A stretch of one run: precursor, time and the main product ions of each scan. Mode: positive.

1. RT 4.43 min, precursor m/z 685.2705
132.102:31
144.101:39
182.079:28
212.124:11
230.140:75
231.146:21
248.148:52
249.157:10
258.134:124
259.141:10
276.145:1000
277.148:115
278.149:18
294.156:280
295.159:31
309.118:11
326.125:98
327.124:18
344.132:18
472.220:13
564.291:11
622.031:65
623.033:11
640.281:10

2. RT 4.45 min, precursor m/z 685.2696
127.038:11
132.104:28
144.102:22
212.129:20
230.138:115
231.144:12
248.151:90
249.155:10
258.134:156
259.137:19
276.144:1000
277.146:148
278.151:41
294.154:267
295.152:18
308.113:20
326.123:67
327.130:18
344.134:39
486.022:10
622.028:57
623.028:16

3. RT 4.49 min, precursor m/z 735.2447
162.078:52
182.083:77
189.086:91
243.036:64
258.054:55
258.129:74
260.099:64
276.144:366
277.150:125
280.113:60
294.158:156
308.113:169
309.111:50
309.165:48
326.125:1000
327.130:232
328.152:59
343.678:54
344.136:338
345.140:54
345.859:79
347.067:44
347.847:57
363.870:78
365.865:184
444.745:46
445.820:144
448.902:64
503.195:53
516.192:51
544.255:58
571.918:47
589.254:51
592.245:48
641.591:55
685.846:60

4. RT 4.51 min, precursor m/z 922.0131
98.901:32
234.914:34
276.150:88
294.156:71
326.120:27
332.881:84
333.205:29
339.124:27
350.894:99
415.928:33
429.208:34
430.079:193
430.857:89
432.863:50
433.077:29
435.929:61
448.883:43
528.050:142
529.025:40
529.072:38
533.202:41
533.253:31
533.696:45
535.754:32
565.964:40
566.950:31
579.768:28
612.203:27
626.612:29
630.099:28
641.295:41
677.958:33
678.313:31
790.992:44
816.367:29
922.008:1000

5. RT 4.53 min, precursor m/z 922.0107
98.986:31
212.133:26
234.907:30
240.940:30
259.153:56
283.124:33
332.885:28
333.927:26
344.139:36
350.900:62
359.685:28
362.653:30
379.720:32
381.687:60
382.678:27
383.697:27
386.870:29
430.074:187
430.865:118
431.076:31
434.089:32
434.847:29
448.078:48
449.094:26
453.680:27
470.138:27
484.231:27
528.046:72
529.075:38
530.059:29
561.236:35
598.977:47
624.308:31
628.953:34
824.039:27
922.009:1000

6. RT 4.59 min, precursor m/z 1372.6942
98.986:81
196.962:533
197.048:29
276.144:98
277.153:27
279.034:35
292.167:26
294.155:371
294.941:806
295.165:68
312.954:26
341.872:26
343.048:38
392.162:32
392.915:1000
394.923:41
490.891:732
492.893:53
493.215:27
584.187:48
587.294:25
588.301:36
588.784:24
588.873:431
605.889:25
619.922:38
651.653:29
685.274:43
686.838:139
688.846:45
691.240:28
692.073:39
784.817:32
785.873:25
980.752:26
1358.575:37

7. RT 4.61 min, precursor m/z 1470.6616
196.962:643
197.958:26
247.125:25
276.148:42
292.165:30
294.154:280
294.939:968
295.162:39
296.943:30
320.060:29
344.135:31
377.023:24
392.124:35
392.913:1000
393.922:31
394.920:57
414.895:23
472.220:34
490.890:753
492.888:33
587.285:35
587.322:43
588.869:599
589.861:25
590.865:33
599.968:26
685.255:29
686.843:257
688.851:33
784.820:210
813.914:25
882.785:126
980.771:72
1078.752:35
1176.742:40
1372.672:31

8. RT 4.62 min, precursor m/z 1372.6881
98.990:28
196.960:559
213.996:27
276.150:28
294.153:393
294.937:784
295.150:70
296.168:45
343.061:40
344.132:29
390.162:25
392.124:34
392.915:1000
394.919:74
439.670:28
474.999:26
485.005:26
490.893:582
491.888:35
492.919:72
507.912:39
539.612:35
587.297:40
588.074:28
588.869:551
589.313:32
592.980:27
642.915:27
685.286:43
686.855:153
687.848:40
784.824:62
882.805:45
928.432:33
980.774:39
1078.751:33

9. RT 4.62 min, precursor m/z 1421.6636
98.979:47
172.996:63
196.960:1000
245.072:116
277.088:48
278.166:45
294.167:90
294.767:61
294.937:813
295.935:55
344.134:259
345.128:73
392.914:893
399.095:55
441.026:140
490.888:698
539.002:94
544.950:48
584.787:45
587.307:50
588.869:408
632.189:45
635.050:53
641.792:89
686.842:225
688.838:81
784.820:340
837.436:52
882.782:106
883.824:46
980.780:160
982.787:51
1035.433:55
1078.696:52
1078.751:73
1372.677:54

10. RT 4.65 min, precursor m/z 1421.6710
196.962:1000
202.088:40
276.146:45
277.126:56
294.156:90
294.936:704
343.039:61
344.134:123
377.031:41
392.133:39
392.913:717
392.965:48
436.827:42
441.029:136
456.042:49
487.258:57
490.890:711
492.888:51
536.797:52
588.868:417
589.647:68
637.211:55
641.792:107
686.844:401
692.117:63
735.244:40
738.174:48
739.790:55
784.829:166
802.981:42
877.367:48
882.798:245
980.772:61
1078.766:51
1079.704:41
1176.760:57

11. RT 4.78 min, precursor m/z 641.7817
127.037:61
153.069:52
239.118:49
249.873:73
252.155:45
252.899:56
267.887:286
268.898:96
270.893:159
285.894:308
345.085:49
345.852:63
347.852:700
348.851:51
349.854:83
350.167:63
350.675:43
350.857:129
351.153:49
364.910:45
365.857:1000
366.855:138
366.889:45
367.854:51
368.864:108
388.654:70
395.687:50
444.049:43
445.821:116
446.258:55
451.195:50
451.222:49
457.726:61
465.240:49
483.736:61
610.949:61

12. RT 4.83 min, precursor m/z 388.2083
125.072:151
128.104:64
129.103:56
130.101:54
151.131:66
161.091:61
178.089:65
179.119:969
180.122:111
181.136:57
192.105:60
205.094:59
206.104:64
207.110:652
209.128:979
210.138:90
215.117:79
223.063:57
226.137:58
236.096:63
238.158:450
254.100:72
262.112:65
276.145:56
292.163:64
299.144:74
304.166:1000
305.167:183
316.167:194
324.155:73
334.178:168
352.184:124
353.186:67
370.194:80
371.198:63
388.206:93

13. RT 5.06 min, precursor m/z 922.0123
136.936:43
148.060:36
196.968:40
218.947:37
234.917:50
235.969:43
241.062:34
270.932:31
294.940:32
297.116:40
350.895:68
352.200:37
356.858:34
365.862:71
373.196:37
386.678:33
389.752:42
410.196:31
425.687:29
429.194:33
430.070:54
430.864:148
444.043:31
445.829:121
446.819:29
448.866:75
450.961:36
509.555:31
549.613:29
597.653:38
624.619:47
631.313:33
655.300:38
663.452:30
689.644:30
922.008:1000

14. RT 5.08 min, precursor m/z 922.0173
136.939:28
186.088:45
196.963:48
218.914:27
252.914:34
332.689:49
332.879:34
350.895:74
365.854:71
384.701:34
385.129:30
402.760:27
428.218:27
430.067:37
430.863:138
431.864:30
433.234:34
433.774:28
433.962:33
435.179:34
436.224:41
436.822:43
445.821:163
448.857:30
479.557:30
483.761:30
514.847:36
528.051:27
528.850:32
529.076:30
534.519:50
543.804:39
597.970:32
721.289:29
753.682:33
922.012:1000

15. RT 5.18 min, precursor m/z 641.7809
195.080:51
195.114:57
207.119:46
230.112:75
249.880:139
267.882:195
268.899:49
270.894:80
285.893:340
288.897:120
329.845:64
337.661:45
345.857:55
346.664:51
347.850:301
348.853:107
350.168:44
350.854:87
363.871:55
365.125:49
365.859:1000
366.862:94
368.879:70
382.087:48
413.707:53
437.229:57
445.825:108
455.714:46
461.953:54
488.271:47
503.145:56
523.197:56
531.995:48
544.235:68
587.732:56
613.975:62

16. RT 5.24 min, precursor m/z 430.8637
120.972:86
136.938:54
143.062:58
154.049:54
154.944:81
156.110:69
190.962:115
191.060:54
193.097:88
196.106:54
209.129:56
213.129:63
227.118:64
232.092:104
234.913:395
250.103:53
252.922:383
253.087:58
268.106:84
270.929:1000
272.080:66
276.145:60
288.943:66
291.161:55
324.160:88
326.143:64
327.682:61
350.899:141
354.672:66
366.922:101
371.177:67
372.720:66
376.120:58
386.216:79
422.187:56
423.199:71

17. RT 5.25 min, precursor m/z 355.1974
105.032:89
115.032:69
129.068:307
130.050:405
130.096:154
147.111:70
148.109:68
163.084:77
167.085:70
174.054:75
180.077:138
181.093:786
182.103:174
187.105:99
190.967:73
195.076:110
195.118:99
197.094:68
198.072:70
209.096:329
212.108:239
223.069:127
235.098:70
238.902:103
240.104:209
241.081:1000
242.085:135
244.165:217
249.875:84
258.107:484
268.888:69
285.896:86
310.171:73
312.113:75
336.997:73
355.198:831

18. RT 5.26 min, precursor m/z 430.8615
110.076:97
130.044:48
136.063:128
136.929:107
147.072:56
154.065:67
158.084:48
172.953:81
183.072:53
190.930:63
190.963:104
213.147:45
216.893:55
219.174:46
224.151:49
230.929:82
232.080:61
234.908:132
240.141:46
242.149:60
250.091:50
252.917:219
270.927:1000
288.074:66
296.049:61
324.911:60
332.059:56
347.683:56
347.863:63
350.880:76
386.214:98
387.210:58
391.173:46
413.209:50
413.694:53
420.229:46

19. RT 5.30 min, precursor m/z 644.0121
111.040:63
120.956:86
126.954:77
129.097:61
203.082:63
216.133:63
225.120:121
241.105:70
250.045:78
251.134:66
252.884:68
267.874:112
268.889:81
285.895:233
299.207:78
305.113:62
347.846:296
348.051:62
348.816:57
365.815:81
365.861:1000
366.863:71
370.718:65
426.080:68
442.854:63
445.834:63
445.955:73
464.948:71
466.209:60
488.740:73
513.917:61
545.224:57
562.250:62
594.313:57
595.478:64
644.012:72

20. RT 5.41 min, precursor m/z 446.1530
115.082:77
116.076:89
152.057:1000
175.104:115
175.124:76
176.059:239
180.066:100
183.073:130
185.054:86
189.088:87
190.088:88
193.063:81
194.068:376
195.077:84
209.125:82
218.066:93
221.098:83
225.127:89
249.106:111
255.145:80
267.874:146
278.081:89
285.888:158
288.135:86
296.103:141
314.108:492
315.113:105
316.102:78
319.703:75
328.065:88
336.157:83
346.655:74
347.848:79
374.706:87
392.184:73
442.708:81

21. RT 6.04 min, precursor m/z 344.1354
95.052:74
98.983:194
99.094:62
101.074:70
107.051:54
112.038:134
130.081:58
136.075:130
147.042:75
147.075:252
148.076:1000
149.076:96
153.045:59
154.943:55
161.071:82
163.036:82
165.057:152
166.090:68
172.074:55
192.107:58
194.084:225
195.085:91
197.096:75
199.117:68
211.115:85
218.136:65
239.115:56
244.122:235
246.979:73
252.011:55
262.100:91
265.005:58
280.122:350
281.148:63
308.111:96
326.085:61

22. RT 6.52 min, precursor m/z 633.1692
119.021:42
134.057:43
136.061:958
137.061:76
180.077:43
187.070:44
199.110:46
233.096:47
235.110:51
238.156:48
264.087:51
268.051:75
268.103:1000
269.109:158
270.103:69
307.185:42
309.153:56
373.198:51
376.125:42
406.132:48
435.001:43
437.220:44
445.187:55
463.238:51
468.228:44
487.183:42
493.769:47
504.212:47
504.956:65
518.994:63
532.505:54
534.254:46
558.456:75
561.227:42
582.291:45
583.737:42

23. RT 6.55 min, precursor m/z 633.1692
98.060:45
107.051:36
122.061:32
128.074:42
136.061:978
139.086:48
198.087:38
216.123:37
228.068:42
268.104:1000
269.110:146
273.089:39
305.087:33
323.187:34
331.143:33
332.166:33
357.221:37
372.237:35
390.223:77
420.909:32
436.160:38
436.530:45
456.213:38
472.037:36
516.259:37
518.233:32
519.271:58
523.225:33
523.923:53
525.004:47
530.264:44
551.309:36
555.772:34
572.789:42
573.620:39
598.270:41

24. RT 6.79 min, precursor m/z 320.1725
97.063:51
98.061:112
103.058:60
107.045:43
121.065:125
122.063:50
123.074:48
137.081:47
140.072:71
144.101:97
146.059:52
155.097:60
158.092:84
164.100:56
179.052:60
181.065:51
183.071:58
187.919:47
188.112:51
189.090:52
197.101:58
199.064:53
207.081:45
216.099:67
220.106:44
233.131:278
234.129:160
237.102:52
258.171:44
260.149:63
261.122:1000
268.125:61
268.897:51
302.286:55
304.145:96
320.174:227

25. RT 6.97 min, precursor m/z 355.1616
96.041:42
96.082:38
111.055:36
115.048:35
122.062:33
127.089:101
129.105:40
136.075:62
137.077:37
140.085:35
143.057:55
155.051:73
155.081:1000
156.086:62
179.156:35
181.064:46
183.077:140
186.067:38
190.127:34
190.965:39
192.109:35
201.088:649
202.093:60
205.056:33
211.115:39
211.146:44
216.083:64
218.044:37
231.135:50
232.110:44
240.131:35
257.038:50
273.140:38
277.144:48
297.148:44
337.152:36

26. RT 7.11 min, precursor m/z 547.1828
131.035:84
136.062:228
144.062:82
146.028:82
177.063:130
188.040:96
195.075:186
198.045:69
202.104:96
209.100:112
212.042:78
212.877:82
214.113:66
216.074:67
225.124:61
226.062:61
232.075:108
242.051:73
257.048:61
259.121:73
260.060:156
262.073:63
278.068:1000
280.070:122
286.189:67
299.171:65
310.082:67
314.958:63
365.105:75
378.170:69
394.115:68
420.679:70
494.001:207
505.962:68
510.227:77
545.278:83

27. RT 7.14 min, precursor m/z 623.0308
269.937:55
287.948:41
289.946:71
290.929:51
291.940:38
311.949:46
331.954:117
351.961:70
353.957:47
393.971:210
413.977:143
415.973:155
455.988:198
457.985:69
475.994:198
477.989:334
478.982:41
540.006:916
541.010:130
558.019:305
623.033:1000

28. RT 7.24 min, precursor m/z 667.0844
130.045:24
152.054:32
199.116:28
206.045:22
267.875:23
310.991:23
322.206:31
332.977:29
333.171:27
348.066:32
381.122:22
397.179:28
439.210:27
456.258:22
504.269:24
508.238:34
517.777:34
532.114:22
540.001:125
567.265:24
569.265:33
574.929:27
622.029:1000
623.031:153
624.029:54
645.292:28
659.308:28

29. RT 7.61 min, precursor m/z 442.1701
120.079:173
130.049:133
131.051:68
139.089:99
150.049:48
152.048:57
156.069:50
166.058:99
166.088:144
167.088:119
168.082:76
171.110:76
178.057:66
195.075:167
199.096:55
213.084:1000
214.096:97
231.115:56
240.083:54
245.122:58
250.107:52
259.078:155
276.141:75
277.085:287
278.084:72
286.140:84
304.141:62
328.137:49
349.165:62
360.175:61
384.193:76
388.162:67
389.169:48
389.385:51
406.177:107
420.703:59

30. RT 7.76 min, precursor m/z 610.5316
125.017:46
127.034:48
128.073:38
136.063:460
166.086:54
259.084:42
267.144:64
344.958:39
346.114:62
348.072:1000
349.073:205
443.177:45
444.169:38
445.709:46
446.052:44
471.556:42
471.716:48
479.205:39
481.479:56
493.771:52
501.472:55
510.485:64
517.494:47
517.743:45
520.468:41
520.942:61
522.234:47
527.233:48
528.484:48
532.252:53
534.239:62
544.736:68
571.953:41
588.275:40
594.267:43
604.061:50

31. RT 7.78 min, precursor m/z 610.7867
110.069:39
136.063:394
251.137:36
254.958:35
255.136:35
348.070:1000
349.069:142
350.062:62
396.670:40
436.284:35
474.772:42
478.980:49
482.968:35
487.962:39
498.202:39
498.475:52
499.480:39
513.740:36
513.973:40
515.471:35
520.212:46
522.916:38
523.927:36
524.256:36
541.543:35
543.836:35
546.498:39
549.233:35
550.768:36
553.751:89
561.243:41
569.279:42
576.243:46
587.783:55
599.278:41
600.656:54

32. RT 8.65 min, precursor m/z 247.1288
103.058:110
110.073:123
113.107:94
114.058:109
115.054:123
117.056:141
120.079:126
121.088:83
122.076:172
125.070:285
130.064:204
131.084:84
132.100:124
138.091:114
140.105:88
141.067:508
142.081:111
144.104:85
146.059:145
155.120:216
158.060:1000
159.061:110
160.077:114
161.068:107
169.098:185
170.100:153
183.115:93
184.093:112
186.017:89
187.187:89
197.090:712
198.097:276
201.098:286
201.119:429
213.034:96
247.130:138

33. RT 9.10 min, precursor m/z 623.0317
152.057:64
183.149:41
229.155:108
289.941:50
290.931:36
291.940:35
331.953:87
333.949:35
351.960:71
373.967:37
393.970:170
395.962:34
413.978:106
415.974:107
455.986:143
457.985:50
475.993:151
477.990:295
540.006:806
541.010:101
558.016:250
623.032:1000

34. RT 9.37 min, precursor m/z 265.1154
109.047:20
114.104:16
120.081:31
121.082:18
128.053:12
129.070:21
134.044:105
138.101:14
140.037:14
144.062:30
146.084:14
149.999:29
152.062:23
159.105:12
160.110:13
164.056:14
165.025:100
167.025:26
168.024:15
173.079:15
175.120:15
181.051:12
182.049:1000
183.050:48
186.078:25
194.034:19
200.099:17
201.099:24
205.052:50
216.051:15
219.070:35
221.096:15
231.067:43
246.025:13
248.096:58
249.101:13

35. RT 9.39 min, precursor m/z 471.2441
102.053:108
120.079:132
129.062:81
130.051:374
133.058:70
148.061:753
149.064:67
153.104:69
160.094:79
169.094:91
181.096:155
183.112:386
195.080:139
197.091:73
197.127:1000
198.133:141
201.122:159
211.106:219
211.140:92
213.086:126
225.127:145
227.101:120
243.134:69
244.089:76
244.130:131
245.114:404
247.129:430
249.108:87
261.134:101
263.140:82
265.121:76
269.135:75
296.161:72
296.198:122
324.159:107
324.194:132

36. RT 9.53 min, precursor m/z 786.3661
136.065:29
141.100:16
169.102:16
183.146:13
185.089:16
213.087:568
214.087:56
229.155:1000
230.111:29
230.157:156
238.117:35
247.105:44
256.134:26
265.122:13
266.113:24
275.103:15
284.124:340
285.126:31
300.193:84
335.169:18
344.183:20
348.072:53
372.158:39
373.161:14
381.180:24
487.184:330
488.184:86
494.263:32
495.260:12
512.275:144
513.205:13
513.275:32
530.224:25
531.231:13
558.221:193
559.217:33

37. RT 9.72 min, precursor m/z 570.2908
98.061:28
126.055:39
127.062:12
136.074:30
155.079:17
166.086:14
167.119:24
183.113:121
183.149:11
184.119:13
195.083:14
195.111:69
197.130:13
211.106:17
212.107:11
213.126:19
215.141:14
217.130:10
225.122:71
226.126:15
237.120:11
255.124:10
263.139:1000
264.141:171
265.146:12
295.166:15
308.161:96
309.170:17
314.184:24
342.176:14
360.191:926
361.194:202
362.195:26
461.238:11

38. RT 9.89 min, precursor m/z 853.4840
106.050:54
136.059:61
183.149:1000
184.155:66
211.145:290
217.135:124
229.157:63
230.082:54
231.167:113
244.129:118
266.114:355
324.227:338
385.186:562
386.200:97
410.199:58
413.183:789
414.181:131
415.179:53
416.133:76
419.233:70
441.306:479
442.309:102
456.220:55
482.248:137
483.246:82
510.239:318
511.245:142
572.219:56
595.324:327
596.331:158
597.347:75
623.317:468
624.312:185
644.022:65
736.401:177
737.393:109

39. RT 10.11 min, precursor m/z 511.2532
120.081:100
121.084:93
130.066:109
132.106:66
138.091:65
144.097:73
156.024:61
169.134:123
171.096:115
185.128:59
188.064:64
189.091:79
211.067:60
213.121:77
227.118:1000
228.123:181
229.156:132
232.084:88
239.999:64
241.125:73
241.925:84
246.108:61
252.146:60
255.112:827
256.114:146
262.167:60
264.154:61
283.109:323
298.150:68
314.124:65
320.666:63
334.153:59
345.181:60
398.173:121
465.221:62
470.831:60

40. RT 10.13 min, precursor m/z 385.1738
96.084:60
98.990:59
105.074:109
106.079:50
112.076:78
120.082:121
121.098:53
124.074:55
126.056:49
126.135:58
128.105:142
146.096:1000
147.096:141
155.088:50
156.077:49
159.098:47
169.166:45
177.029:47
192.034:58
192.063:50
192.102:705
193.109:86
197.087:46
222.126:44
224.121:43
241.101:76
241.191:84
249.120:48
269.081:45
274.104:76
319.066:57
324.166:72
339.170:176
340.169:141
383.131:52
383.215:55

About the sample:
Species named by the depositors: Colostethus panamansis
Instrument: maXis
Setting: dorsal skin
Extract: ethyl acetate
Medium: R2A broth
Dataset: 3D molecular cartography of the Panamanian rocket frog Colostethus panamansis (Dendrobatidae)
